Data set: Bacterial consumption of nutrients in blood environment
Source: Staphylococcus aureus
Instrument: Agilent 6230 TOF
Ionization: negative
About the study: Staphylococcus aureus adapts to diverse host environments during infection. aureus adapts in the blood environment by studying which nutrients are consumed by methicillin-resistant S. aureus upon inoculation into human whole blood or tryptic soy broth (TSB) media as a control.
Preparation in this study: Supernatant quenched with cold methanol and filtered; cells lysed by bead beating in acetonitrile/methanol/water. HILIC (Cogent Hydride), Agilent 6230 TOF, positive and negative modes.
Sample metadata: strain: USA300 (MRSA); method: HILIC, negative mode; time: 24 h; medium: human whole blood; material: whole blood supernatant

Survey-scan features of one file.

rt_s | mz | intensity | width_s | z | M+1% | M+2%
10 | 353.213 | 9.5e3 | 4 | - | - | -
12 | 180.838 | 8.5e3 | 9 | - | - | -
13 | 214.923 | 1.5e4 | 18 | - | - | -
13 | 1021.637 | 1.1e4 | 8 | - | - | -
15 | 162.970 | 1.0e4 | 15 | - | - | -
15 | 483.157 | 6.5e3 | 13 | - | - | -
15 | 236.955 | 6.4e3 | 12 | - | - | -
16 | 174.962 | 1.1e4 | 28 | - | - | -
16 | 280.976 | 6.8e3 | 10 | - | - | -
17 | 286.926 | 6.2e3 | 6 | - | - | -
18 | 271.071 | 8.4e3 | 25 | - | - | -
18 | 203.033 | 6.4e3 | 8 | - | - | -
18 | 440.229 | 6.3e3 | 13 | - | - | -
21 | 385.130 | 1.1e4 | 31 | - | - | -
21 | 204.984 | 8.8e3 | 10 | - | - | -
21 | 236.961 | 6.4e3 | 15 | - | - | -
22 | 323.162 | 1.0e4 | 22 | - | - | -
23 | 353.211 | 9.7e3 | 20 | - | - | -
23 | 307.992 | 6.3e3 | 22 | - | - | -
24 | 211.938 | 2.9e4 | 9 | - | - | -
24 | 242.091 | 7.2e3 | 5 | - | - | -
25 | 309.989 | 1.8e4 | 18 | - | - | -
25 | 485.136 | 7.5e3 | 28 | - | - | -
25 | 203.963 | 7.5e3 | 16 | - | - | -
25 | 280.973 | 7.3e3 | 21 | - | - | -
25 | 190.018 | 7.2e3 | 32 | - | - | -
25 | 200.030 | 6.3e3 | 21 | - | - | -
26 | 309.154 | 1.0e4 | 27 | - | - | -
26 | 156.018 | 7.0e3 | 21 | - | - | -
26 | 286.931 | 6.8e3 | 19 | - | - | -
27 | 217.040 | 6.6e3 | 7 | - | - | -
28 | 214.928 | 1.7e4 | 5 | - | - | -
28 | 393.172 | 8.0e3 | 34 | - | - | -
29 | 238.891 | 7.7e3 | 6 | - | - | -
30 | 264.970 | 1.0e4 | 17 | - | - | -
30 | 353.208 | 9.6e3 | 33 | - | - | -
30 | 288.929 | 8.8e3 | 14 | - | - | -
31 | 215.025 | 1.1e4 | 14 | - | - | -
31 | 214.008 | 7.9e3 | 19 | - | - | -
31 | 195.030 | 6.9e3 | 7 | - | - | -
31 | 223.942 | 6.1e3 | 20 | - | - | -
32 | 267.118 | 1.5e4 | 35 | - | - | -
32 | 399.135 | 5.9e3 | 24 | - | - | -
34 | 249.962 | 1.7e4 | 35 | - | - | -
34 | 214.925 | 1.6e4 | 8 | - | - | -
34 | 213.955 | 9.7e3 | 12 | - | - | -
34 | 314.047 | 6.0e3 | 18 | - | - | -
35 | 137.963 | 9.0e3 | 8 | - | - | -
35 | 251.081 | 7.0e3 | 4 | - | - | -
36 | 236.958 | 7.1e3 | 14 | - | - | -
37 | 242.094 | 8.0e3 | 18 | - | - | -
37 | 178.942 | 6.3e3 | 9 | - | - | -
37 | 469.140 | 6.2e3 | 33 | - | - | -
38 | 211.940 | 2.7e4 | 13 | - | - | -
38 | 176.945 | 9.0e3 | 6 | - | - | -
43 | 454.057 | 3.4e4 | 4 | - | - | -
43 | 723.533 | 3.3e4 | 13 | 1 | 52 | -
43 | 344.977 | 2.3e4 | 12 | - | - | -
43 | 1124.004 | 1.5e4 | 9 | - | - | -
43 | 240.982 | 1.4e4 | 13 | - | - | -
43 | 535.180 | 1.3e4 | 6 | - | - | -
43 | 751.564 | 1.2e4 | 12 | 1 | 46 | -
43 | 260.940 | 1.0e4 | 9 | - | - | -
43 | 293.036 | 9.8e3 | 7 | - | - | -
43 | 316.039 | 9.4e3 | 12 | - | - | -
43 | 563.199 | 7.1e3 | 7 | - | - | -
44 | 190.991 | 3.1e4 | 8 | - | - | -
44 | 201.019 | 3.1e4 | 7 | - | - | -
44 | 231.007 | 3.0e4 | 12 | - | - | -
44 | 246.982 | 2.6e4 | 5 | - | - | -
44 | 264.888 | 2.3e4 | 7 | - | - | -
44 | 508.154 | 2.1e4 | 7 | - | - | -
44 | 317.136 | 2.0e4 | 12 | - | - | -
44 | 261.006 | 2.0e4 | 9 | - | - | -
44 | 606.999 | 1.9e4 | 6 | - | - | -
44 | 455.049 | 1.9e4 | 6 | - | - | -
44 | 247.039 | 1.8e4 | 5 | - | - | -
44 | 264.926 | 1.6e4 | 10 | - | - | -
44 | 516.170 | 1.5e4 | 8 | - | - | -
44 | 450.094 | 1.4e4 | 8 | - | - | -
44 | 562.213 | 1.3e4 | 8 | - | - | -
44 | 93.030 | 1.3e4 | 6 | - | - | -
44 | 224.937 | 1.2e4 | 5 | - | - | -
44 | 312.837 | 1.1e4 | 6 | - | - | -
44 | 633.322 | 1.1e4 | 13 | - | - | -
44 | 536.167 | 1.0e4 | 7 | - | - | -
44 | 523.150 | 9.5e3 | 7 | - | - | -
44 | 454.960 | 8.7e3 | 6 | - | - | -
44 | 816.995 | 8.4e3 | 5 | - | - | -
44 | 532.169 | 8.1e3 | 7 | - | - | -
44 | 225.059 | 7.9e3 | 6 | - | - | -
44 | 277.010 | 5.9e3 | 8 | - | - | -
45 | 254.989 | 3.4e4 | 4 | - | - | -
45 | 503.282 | 3.2e4 | 6 | - | - | -
45 | 378.031 | 3.1e4 | 6 | 1 | 27 | -
45 | 266.887 | 2.9e4 | 7 | - | - | -
45 | 214.002 | 2.7e4 | 6 | - | - | -
45 | 57.976 | 2.4e4 | 5 | - | - | -
45 | 310.837 | 2.3e4 | 7 | - | - | -
45 | 79.957 | 2.2e4 | 7 | - | - | -
45 | 373.939 | 2.2e4 | 9 | - | - | -
45 | 471.241 | 1.9e4 | 8 | 1 | 33 | -
45 | 246.004 | 1.9e4 | 5 | - | - | -
45 | 479.282 | 1.8e4 | 7 | - | - | -
45 | 491.278 | 1.8e4 | 8 | - | - | -
45 | 433.061 | 1.6e4 | 7 | - | - | -
45 | 434.089 | 1.6e4 | 8 | - | - | -
45 | 489.265 | 1.5e4 | 8 | - | - | -
45 | 807.082 | 1.4e4 | 5 | - | - | -
45 | 812.040 | 1.3e4 | 5 | - | - | -
45 | 483.207 | 1.3e4 | 7 | - | - | -
45 | 308.839 | 1.3e4 | 7 | - | - | -
45 | 458.987 | 1.3e4 | 5 | - | - | -
45 | 469.227 | 1.2e4 | 9 | - | - | -
45 | 413.200 | 1.2e4 | 11 | - | - | -
45 | 484.081 | 1.2e4 | 6 | - | - | -
45 | 410.957 | 1.1e4 | 4 | - | - | -
45 | 226.017 | 1.1e4 | 5 | - | - | -
45 | 402.020 | 1.1e4 | 6 | - | - | -
45 | 275.019 | 1.0e4 | 5 | - | - | -
45 | 453.228 | 9.9e3 | 6 | - | - | -
45 | 675.197 | 9.9e3 | 14 | - | - | -
45 | 345.974 | 9.8e3 | 11 | - | - | -
45 | 507.273 | 9.8e3 | 6 | - | - | -
45 | 438.036 | 9.5e3 | 7 | - | - | -
45 | 425.008 | 9.5e3 | 4 | - | - | -
45 | 828.014 | 9.4e3 | 4 | - | - | -
45 | 631.995 | 8.9e3 | 6 | - | - | -
45 | 537.311 | 7.9e3 | 5 | - | - | -
45 | 464.997 | 7.9e3 | 4 | - | - | -
45 | 837.038 | 7.7e3 | 4 | - | - | -
45 | 509.294 | 7.6e3 | 4 | - | - | -
45 | 481.295 | 7.6e3 | 4 | - | - | -
45 | 493.289 | 7.4e3 | 5 | - | - | -
45 | 521.291 | 7.0e3 | 5 | - | - | -
45 | 316.722 | 6.4e3 | 5 | - | - | -
45 | 477.267 | 6.3e3 | 5 | - | - | -
45 | 406.062 | 6.1e3 | 4 | - | - | -
45 | 415.212 | 6.0e3 | 4 | - | - | -
46 | 529.167 | 3.0e4 | 10 | 1 | 39 | 21
46 | 346.972 | 2.9e4 | 11 | 1 | 22 | -
46 | 371.185 | 2.8e4 | 8 | - | - | -
46 | 435.015 | 1.8e4 | 9 | - | - | -
46 | 555.156 | 1.4e4 | 10 | - | - | -
46 | 276.000 | 1.4e4 | 10 | - | - | -
46 | 232.007 | 1.1e4 | 17 | - | - | -
46 | 444.072 | 9.3e3 | 7 | - | - | -
46 | 557.184 | 9.3e3 | 4 | - | - | -
46 | 314.724 | 8.9e3 | 11 | - | - | -
46 | 401.201 | 8.0e3 | 7 | - | - | -
46 | 462.090 | 7.5e3 | 6 | - | - | -
46 | 176.982 | 7.1e3 | 6 | - | - | -
46 | 420.072 | 6.0e3 | 5 | - | - | -
47 | 498.005 | 2.6e4 | 7 | - | - | -
47 | 496.009 | 2.0e4 | 6 | 1 | 33 | -
47 | 348.955 | 1.9e4 | 11 | - | - | -
47 | 700.282 | 1.2e4 | 6 | - | - | -
47 | 441.014 | 9.1e3 | 6 | - | - | -
47 | 722.265 | 9.1e3 | 7 | - | - | -
47 | 383.153 | 7.8e3 | 6 | - | - | -
47 | 347.714 | 6.9e3 | 8 | - | - | -
48 | 245.753 | 2.1e4 | 13 | - | - | -
48 | 547.181 | 1.7e4 | 10 | 1 | 42 | -
48 | 476.139 | 1.2e4 | 9 | - | - | -
48 | 529.259 | 1.2e4 | 9 | 1 | 47 | -
48 | 216.791 | 1.1e4 | 10 | - | - | -
48 | 738.256 | 7.9e3 | 5 | - | - | -
48 | 239.984 | 7.7e3 | 9 | - | - | -
48 | 200.813 | 6.8e3 | 10 | - | - | -
48 | 634.325 | 6.2e3 | 13 | - | - | -
49 | 341.033 | 3.2e4 | 9 | - | - | -
49 | 331.653 | 2.0e4 | 10 | - | - | -
49 | 353.090 | 1.8e4 | 14 | - | - | -
49 | 294.686 | 1.7e4 | 11 | - | - | -
49 | 296.685 | 1.7e4 | 9 | - | - | -
49 | 329.656 | 1.7e4 | 10 | - | - | -
49 | 305.067 | 1.6e4 | 12 | - | - | -
49 | 218.788 | 1.6e4 | 11 | - | - | -
49 | 800.244 | 1.5e4 | 14 | - | - | -
49 | 349.998 | 1.4e4 | 6 | - | - | -
49 | 333.651 | 1.2e4 | 9 | - | - | -
49 | 345.717 | 8.6e3 | 8 | - | - | -
49 | 292.688 | 7.1e3 | 8 | - | - | -
49 | 298.683 | 6.9e3 | 7 | - | - | -
49 | 343.033 | 6.0e3 | 5 | - | - | -
50 | 925.291 | 1.0e4 | 14 | 1 | 55 | -
50 | 327.658 | 6.9e3 | 7 | - | - | -
50 | 657.330 | 6.3e3 | 7 | - | - | -
51 | 141.915 | 3.1e4 | 10 | - | - | -
51 | 384.066 | 2.8e4 | 8 | - | - | -
51 | 1021.627 | 1.2e4 | 11 | - | - | -
51 | 312.845 | 1.0e4 | 6 | - | - | -
51 | 534.252 | 1.0e4 | 9 | - | - | -
51 | 933.615 | 8.1e3 | 7 | 1 | 68 | -
51 | 254.733 | 6.9e3 | 6 | - | - | -
51 | 198.814 | 6.6e3 | 9 | - | - | -
52 | 180.893 | 3.4e4 | 7 | - | - | -
52 | 252.734 | 3.1e4 | 13 | - | - | -
52 | 143.911 | 3.0e4 | 10 | - | - | -
52 | 382.068 | 2.7e4 | 8 | - | - | -
52 | 243.908 | 2.4e4 | 8 | - | - | -
52 | 241.910 | 2.4e4 | 8 | - | - | -
52 | 220.770 | 2.3e4 | 15 | - | - | -
52 | 283.708 | 2.0e4 | 12 | 3 | 58 | -
52 | 340.021 | 1.8e4 | 7 | - | - | -
52 | 248.739 | 1.8e4 | 13 | - | - | -
52 | 342.024 | 1.8e4 | 6 | - | - | -
52 | 289.701 | 1.6e4 | 11 | - | - | -
52 | 421.080 | 1.5e4 | 8 | - | - | -
52 | 423.076 | 1.2e4 | 7 | - | - | -
52 | 303.764 | 1.1e4 | 11 | - | - | -
52 | 441.089 | 1.0e4 | 5 | - | - | -
52 | 301.885 | 8.0e3 | 8 | - | - | -
52 | 242.996 | 7.5e3 | 6 | - | - | -
52 | 475.285 | 6.3e3 | 6 | - | - | -
53 | 781.403 | 3.2e4 | 5 | 1 | 50 | -
53 | 779.403 | 2.8e4 | 5 | 1 | 59 | -
53 | 200.958 | 2.5e4 | 13 | - | - | -
53 | 283.921 | 2.3e4 | 6 | - | - | -
53 | 465.302 | 2.0e4 | 6 | 1 | 28 | -
53 | 271.989 | 1.9e4 | 4 | - | - | -
53 | 301.767 | 1.9e4 | 12 | - | - | -
53 | 174.902 | 1.8e4 | 10 | - | - | -
53 | 233.932 | 1.8e4 | 5 | - | - | -
53 | 201.997 | 1.6e4 | 5 | - | - | -
53 | 255.876 | 1.6e4 | 9 | - | - | -
53 | 1055.896 | 1.5e4 | 9 | - | - | -
53 | 170.942 | 1.5e4 | 9 | - | - | -
53 | 177.900 | 1.5e4 | 9 | - | - | -
53 | 265.852 | 1.4e4 | 7 | - | - | -
53 | 257.872 | 1.3e4 | 9 | - | - | -
53 | 235.985 | 1.2e4 | 9 | - | - | -
53 | 226.760 | 1.1e4 | 11 | - | - | -
53 | 231.933 | 1.1e4 | 6 | - | - | -
53 | 281.923 | 1.1e4 | 6 | - | - | -
53 | 314.853 | 1.1e4 | 6 | - | - | -
53 | 285.922 | 1.1e4 | 5 | - | - | -
53 | 286.047 | 1.0e4 | 5 | - | - | -
53 | 299.770 | 9.7e3 | 11 | - | - | -
53 | 550.241 | 9.7e3 | 8 | - | - | -
53 | 255.988 | 9.2e3 | 5 | - | - | -
53 | 643.474 | 7.8e3 | 4 | - | - | -
53 | 945.613 | 6.2e3 | 4 | - | - | -
54 | 198.961 | 2.5e4 | 12 | - | - | -
54 | 617.443 | 2.4e4 | 7 | - | - | -
54 | 615.445 | 2.2e4 | 7 | - | - | -
54 | 498.296 | 1.7e4 | 5 | - | - | -
54 | 184.822 | 1.6e4 | 6 | - | - | -
54 | 735.451 | 1.4e4 | 6 | - | - | -
54 | 326.919 | 1.4e4 | 8 | - | - | -
54 | 267.849 | 1.4e4 | 6 | - | - | -
54 | 1021.603 | 1.3e4 | 8 | - | - | -
54 | 328.916 | 1.2e4 | 9 | - | - | -
54 | 522.317 | 1.1e4 | 6 | - | - | -
54 | 138.877 | 1.1e4 | 6 | - | - | -
54 | 165.893 | 1.1e4 | 4 | - | - | -
54 | 182.029 | 9.9e3 | 6 | - | - | -
54 | 163.895 | 9.6e3 | 5 | - | - | -
54 | 247.041 | 7.9e3 | 4 | - | - | -
54 | 222.890 | 7.1e3 | 5 | - | - | -
54 | 108.900 | 6.2e3 | 5 | - | - | -
55 | 94.924 | 1.7e4 | 9 | - | - | -
55 | 255.820 | 1.0e4 | 6 | - | - | -
55 | 125.927 | 7.8e3 | 11 | - | - | -
56 | 244.045 | 2.7e4 | 8 | - | - | -
56 | 116.955 | 1.3e4 | 9 | - | - | -
57 | 208.785 | 2.8e4 | 13 | - | - | -
57 | 240.881 | 2.2e4 | 7 | - | - | -
58 | 612.447 | 2.8e4 | 5 | - | - | -
58 | 697.395 | 2.3e4 | 5 | - | - | -
58 | 687.387 | 1.8e4 | 4 | - | - | -
59 | 592.325 | 3.3e4 | 4 | - | - | -
59 | 566.437 | 2.9e4 | 4 | - | - | -
59 | 630.371 | 2.3e4 | 5 | - | - | -
59 | 498.320 | 2.2e4 | 4 | - | - | -
59 | 616.456 | 2.1e4 | 5 | - | - | -
59 | 71.013 | 1.5e4 | 10 | - | - | -
59 | 112.031 | 1.4e4 | 9 | - | - | -
60 | 248.040 | 1.3e4 | 6 | - | - | -
61 | 258.018 | 2.1e4 | 9 | - | - | -
61 | 241.139 | 1.9e4 | 4 | - | - | -
61 | 196.931 | 1.5e4 | 11 | - | - | -
62 | 210.034 | 3.2e4 | 4 | - | - | -
62 | 288.108 | 2.5e4 | 10 | - | - | -
62 | 112.937 | 1.9e4 | 11 | - | - | -
63 | 133.952 | 3.2e4 | 22 | - | - | -
63 | 176.823 | 3.1e4 | 14 | - | - | -
63 | 282.971 | 2.5e4 | 9 | - | - | -
63 | 180.813 | 2.5e4 | 8 | - | - | -
63 | 259.936 | 1.7e4 | 23 | - | - | -
65 | 218.037 | 3.3e4 | 6 | - | - | -
65 | 234.035 | 2.3e4 | 9 | - | - | -
65 | 84.005 | 2.1e4 | 4 | - | - | -
65 | 143.031 | 1.6e4 | 10 | - | - | -
65 | 469.205 | 1.2e4 | 8 | - | - | -
66 | 244.906 | 2.9e4 | 6 | - | - | -
66 | 246.904 | 2.8e4 | 5 | - | - | -
66 | 142.988 | 2.7e4 | 9 | - | - | -
66 | 224.779 | 1.9e4 | 4 | - | - | -
66 | 647.334 | 1.7e4 | 7 | - | - | -
66 | 101.023 | 1.4e4 | 9 | - | - | -
66 | 248.900 | 1.1e4 | 4 | - | - | -
67 | 73.029 | 2.8e4 | 4 | - | - | -
67 | 621.251 | 1.7e4 | 5 | - | - | -
67 | 107.048 | 1.0e4 | 5 | - | - | -
68 | 585.020 | 2.0e4 | 4 | - | - | -
68 | 138.970 | 1.9e4 | 14 | - | - | -
68 | 647.249 | 1.5e4 | 4 | - | - | -
68 | 130.993 | 1.2e4 | 16 | - | - | -
68 | 445.184 | 8.5e3 | 7 | - | - | -
69 | 486.279 | 2.1e4 | 5 | - | - | -
69 | 646.258 | 2.0e4 | 5 | - | - | -
69 | 353.076 | 1.7e4 | 10 | - | - | -
69 | 250.975 | 1.4e4 | 11 | - | - | -
69 | 57.034 | 1.0e4 | 8 | - | - | -
69 | 376.072 | 2.6e4 | 5 | - | - | -
69 | 246.057 | 2.6e4 | 8 | - | - | -
69 | 144.030 | 2.2e4 | 7 | - | - | -
69 | 98.966 | 1.9e4 | 6 | - | - | -
69 | 108.900 | 1.7e4 | 5 | - | - | -
69 | 214.016 | 1.7e4 | 6 | - | - | -
69 | 110.898 | 1.5e4 | 4 | - | - | -
69 | 220.036 | 1.3e4 | 7 | - | - | -
70 | 107.992 | 2.5e4 | 25 | - | - | -
70 | 213.012 | 2.4e4 | 15 | - | - | -
70 | 62.987 | 2.1e4 | 24 | - | - | -
70 | 84.976 | 1.8e4 | 30 | - | - | -
70 | 341.064 | 1.6e4 | 4 | - | - | -
70 | 263.077 | 1.6e4 | 6 | - | - | -
70 | 116.956 | 1.3e4 | 19 | - | - | -
70 | 170.944 | 1.1e4 | 7 | - | - | -
70 | 171.058 | 1.1e4 | 11 | - | - | -
70 | 169.833 | 1.0e4 | 4 | - | - | -
71 | 160.001 | 3.2e4 | 8 | - | - | -
71 | 406.116 | 3.0e4 | 7 | 1 | 30 | -
71 | 231.034 | 2.0e4 | 9 | - | - | -
71 | 230.011 | 1.8e4 | 5 | - | - | -
71 | 257.817 | 1.4e4 | 8 | - | - | -
71 | 444.172 | 1.2e4 | 11 | - | - | -
71 | 400.091 | 9.0e3 | 5 | - | - | -
71 | 255.821 | 8.1e3 | 6 | - | - | -
72 | 261.055 | 3.1e4 | 5 | - | - | -
72 | 146.043 | 2.6e4 | 13 | - | - | -
72 | 374.119 | 1.9e4 | 7 | - | - | -
72 | 329.141 | 1.5e4 | 5 | - | - | -
72 | 330.063 | 1.4e4 | 4 | - | - | -
72 | 401.081 | 1.3e4 | 8 | - | - | -
72 | 157.861 | 1.2e4 | 6 | - | - | -
72 | 219.102 | 1.1e4 | 6 | - | - | -
72 | 138.012 | 9.3e3 | 7 | - | - | -
72 | 72.991 | 8.8e3 | 8 | - | - | -
72 | 395.093 | 7.5e3 | 10 | - | - | -
73 | 199.968 | 3.3e4 | 10 | - | - | -
73 | 171.017 | 1.7e4 | 7 | - | - | -
73 | 325.082 | 1.7e4 | 7 | - | - | -
73 | 365.061 | 1.6e4 | 8 | - | - | -
73 | 156.015 | 1.3e4 | 10 | - | - | -
73 | 432.125 | 1.1e4 | 8 | - | - | -
73 | 351.087 | 1.1e4 | 7 | - | - | -
73 | 733.288 | 7.8e3 | 7 | - | - | -
74 | 130.048 | 2.5e4 | 10 | - | - | -
74 | 275.084 | 2.2e4 | 10 | - | - | -
74 | 367.077 | 1.2e4 | 7 | - | - | -
74 | 267.985 | 1.2e4 | 5 | - | - | -
74 | 168.980 | 1.1e4 | 6 | - | - | -
75 | 204.039 | 3.2e4 | 7 | - | - | -
75 | 499.204 | 3.0e4 | 13 | - | - | -
75 | 327.084 | 2.5e4 | 10 | - | - | -
75 | 396.146 | 2.5e4 | 8 | - | - | -
75 | 284.000 | 2.2e4 | 6 | - | - | -
75 | 260.052 | 2.1e4 | 10 | - | - | -
75 | 500.226 | 1.7e4 | 5 | - | - | -
75 | 544.288 | 1.6e4 | 6 | - | - | -
75 | 338.108 | 1.6e4 | 11 | - | - | -
75 | 200.961 | 1.5e4 | 5 | - | - | -
75 | 269.981 | 1.5e4 | 7 | - | - | -
75 | 198.960 | 1.5e4 | 7 | - | - | -
75 | 349.054 | 1.2e4 | 8 | - | - | -
75 | 514.239 | 1.2e4 | 7 | - | - | -
75 | 516.247 | 1.2e4 | 5 | - | - | -
75 | 474.282 | 1.0e4 | 7 | - | - | -
75 | 454.117 | 8.7e3 | 8 | - | - | -
75 | 382.109 | 8.0e3 | 7 | - | - | -
76 | 276.104 | 3.1e4 | 5 | - | - | -
76 | 999.920 | 3.1e4 | 8 | - | - | -
76 | 277.094 | 2.7e4 | 11 | - | - | -
76 | 530.273 | 2.3e4 | 7 | - | - | -
76 | 291.052 | 2.0e4 | 10 | - | - | -
76 | 234.039 | 1.9e4 | 7 | - | - | -
76 | 487.221 | 1.4e4 | 6 | - | - | -
76 | 434.138 | 1.3e4 | 8 | - | - | -
76 | 265.073 | 1.1e4 | 7 | - | - | -
76 | 1056.925 | 9.2e3 | 5 | - | - | -
76 | 378.918 | 8.5e3 | 5 | - | - | -
76 | 735.453 | 8.4e3 | 8 | - | - | -
76 | 504.179 | 7.6e3 | 5 | - | - | -
77 | 1001.919 | 3.1e4 | 7 | - | - | -
77 | 447.202 | 2.3e4 | 9 | - | - | -
77 | 254.974 | 2.2e4 | 7 | - | - | -
77 | 475.220 | 1.9e4 | 7 | - | - | -
